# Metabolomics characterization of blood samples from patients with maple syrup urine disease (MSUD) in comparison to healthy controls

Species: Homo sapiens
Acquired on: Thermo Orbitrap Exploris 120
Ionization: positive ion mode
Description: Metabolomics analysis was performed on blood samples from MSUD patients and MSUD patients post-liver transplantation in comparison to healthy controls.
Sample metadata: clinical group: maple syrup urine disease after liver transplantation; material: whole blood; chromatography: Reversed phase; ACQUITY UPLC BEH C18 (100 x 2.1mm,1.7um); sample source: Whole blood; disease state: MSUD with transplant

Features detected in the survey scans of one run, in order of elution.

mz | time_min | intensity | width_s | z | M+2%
73.2742 | 0.61 | 1.6e5 | 6 | - | -
361.1654 | 0.61 | 1.5e5 | 1 | - | -
102.0553 | 0.61 | 1.4e5 | 14 | - | -
269.1382 | 0.61 | 1.4e5 | 5 | - | -
83.0856 | 0.61 | 1.3e5 | 13 | - | -
330.1398 | 0.61 | 1.2e5 | 4 | - | -
375.2237 | 0.61 | 1.2e5 | 3 | - | -
429.0220 | 0.61 | 1.2e5 | 5 | - | -
185.0305 | 0.61 | 1.0e5 | 2 | - | -
73.5255 | 0.61 | 9.7e4 | 2 | - | -
390.9882 | 0.62 | 7.0e5 | 4 | 1 | -
639.1040 | 0.62 | 3.1e5 | 5 | - | -
132.0657 | 0.62 | 2.3e5 | 5 | - | -
623.1354 | 0.62 | 1.9e5 | 4 | - | -
170.0964 | 0.62 | 1.6e5 | 39 | - | -
257.0744 | 0.62 | 1.1e5 | 6 | - | -
643.1050 | 0.62 | 9.9e4 | 4 | - | -
322.9928 | 0.62 | 1.1e6 | 16 | 1 | -
392.9851 | 0.62 | 7.9e5 | 4 | 1 | 49
73.2748 | 0.62 | 7.5e5 | 4 | - | -
175.0313 | 0.62 | 3.3e5 | 13 | - | -
238.0381 | 0.62 | 2.7e5 | 2 | - | -
649.0995 | 0.62 | 2.2e5 | 3 | 1 | 60
396.9808 | 0.62 | 1.5e5 | 3 | - | -
337.0622 | 0.62 | 1.1e5 | 13 | - | -
647.1023 | 0.62 | 3.9e5 | 3 | - | -
487.1657 | 0.62 | 2.4e5 | 6 | - | -
145.0990 | 0.62 | 2.2e5 | 2 | - | -
161.0639 | 0.62 | 1.4e5 | 5 | - | -
218.0853 | 0.62 | 1.2e5 | 4 | - | -
850.1790 | 0.62 | 1.0e5 | 4 | - | -
249.1081 | 0.63 | 1.0e6 | 6 | 1 | -
359.0071 | 0.63 | 6.2e5 | 4 | 1 | -
797.2675 | 0.63 | 5.2e5 | 4 | 1 | -
527.1585 | 0.63 | 3.7e5 | 3 | - | -
383.9831 | 0.63 | 2.3e5 | 14 | - | -
543.1324 | 0.63 | 1.6e5 | 4 | - | -
314.0846 | 0.63 | 1.6e5 | 3 | - | -
660.0826 | 0.63 | 1.2e5 | 2 | - | -
166.0261 | 0.63 | 1.1e5 | 4 | - | -
247.5995 | 0.63 | 1.0e5 | 4 | - | -
231.6008 | 0.63 | 6.2e5 | 4 | 2 | -
292.1033 | 0.63 | 3.0e5 | 3 | - | -
603.1536 | 0.63 | 1.8e5 | 4 | - | -
371.1012 | 0.63 | 1.1e5 | 17 | - | -
159.1128 | 0.63 | 1.0e5 | 14 | - | -
522.2031 | 0.64 | 7.9e5 | 5 | 1 | -
119.0163 | 0.64 | 5.0e5 | 4 | - | -
204.0869 | 0.64 | 4.3e5 | 2 | - | -
132.1020 | 0.64 | 3.0e5 | 30 | - | -
136.0427 | 0.64 | 2.0e5 | 2 | - | -
224.0632 | 0.64 | 1.6e5 | 14 | - | -
202.1550 | 0.64 | 1.4e5 | 3 | - | -
244.1113 | 0.64 | 1.1e5 | 3 | - | -
330.0582 | 0.64 | 9.5e4 | 4 | - | -
112.0507 | 0.64 | 3.7e5 | 1 | - | -
723.1638 | 0.64 | 2.7e5 | 2 | 1 | -
124.0159 | 0.64 | 1.4e5 | 2 | - | -
308.0643 | 0.65 | 1.0e6 | 3 | - | -
293.1163 | 0.65 | 4.1e5 | 8 | - | -
205.1183 | 0.65 | 2.2e5 | 3 | - | -
324.0587 | 0.65 | 1.9e5 | 4 | - | -
257.2476 | 0.65 | 1.5e5 | 19 | - | -
505.1765 | 0.65 | 1.3e5 | 3 | - | -
244.0189 | 0.65 | 1.1e5 | 3 | - | -
263.0876 | 0.65 | 3.4e5 | 5 | 1 | -
277.0684 | 0.65 | 2.1e5 | 4 | - | -
776.0752 | 0.65 | 1.8e5 | 2 | - | -
254.6072 | 0.65 | 1.1e5 | 6 | - | -
141.0659 | 0.65 | 1.1e5 | 4 | - | -
608.0892 | 0.66 | 2.1e5 | 9 | - | -
189.1233 | 0.66 | 1.3e5 | 4 | - | -
256.2634 | 0.66 | 1.1e5 | 21 | - | -
152.0473 | 0.66 | 1.1e5 | 2 | - | -
198.0872 | 0.66 | 2.1e5 | 2 | - | -
91.0575 | 0.66 | 1.5e5 | 14 | - | -
306.1299 | 0.66 | 9.6e4 | 3 | - | -
160.0604 | 0.66 | 1.2e6 | 3 | - | -
112.0507 | 0.66 | 1.1e6 | 3 | 1 | -
341.0034 | 0.66 | 6.3e5 | 16 | - | -
333.0520 | 0.66 | 3.8e5 | 12 | 1 | -
409.5645 | 0.66 | 2.7e5 | 3 | 2 | -
302.0191 | 0.66 | 2.4e5 | 9 | - | -
765.2100 | 0.66 | 1.8e5 | 3 | - | -
171.0764 | 0.66 | 1.5e5 | 3 | - | -
194.0481 | 0.66 | 1.3e5 | 4 | - | -
190.1438 | 0.66 | 1.2e5 | 1 | - | -
237.0966 | 0.66 | 1.1e5 | 11 | - | -
237.1577 | 0.66 | 1.0e5 | 3 | - | -
246.0907 | 0.67 | 9.2e5 | 6 | - | -
362.0764 | 0.67 | 6.6e5 | 3 | 1 | -
175.1077 | 0.67 | 6.5e5 | 4 | - | -
201.0159 | 0.67 | 5.9e5 | 3 | - | -
189.0870 | 0.67 | 4.5e5 | 6 | - | -
265.0425 | 0.67 | 2.2e5 | 4 | 2 | -
283.2631 | 0.67 | 2.0e5 | 21 | - | -
69.0698 | 0.67 | 1.7e5 | 16 | - | -
402.0823 | 0.67 | 1.6e5 | 2 | - | -
185.6296 | 0.67 | 1.5e5 | 2 | - | -
217.1295 | 0.67 | 1.1e5 | 2 | - | -
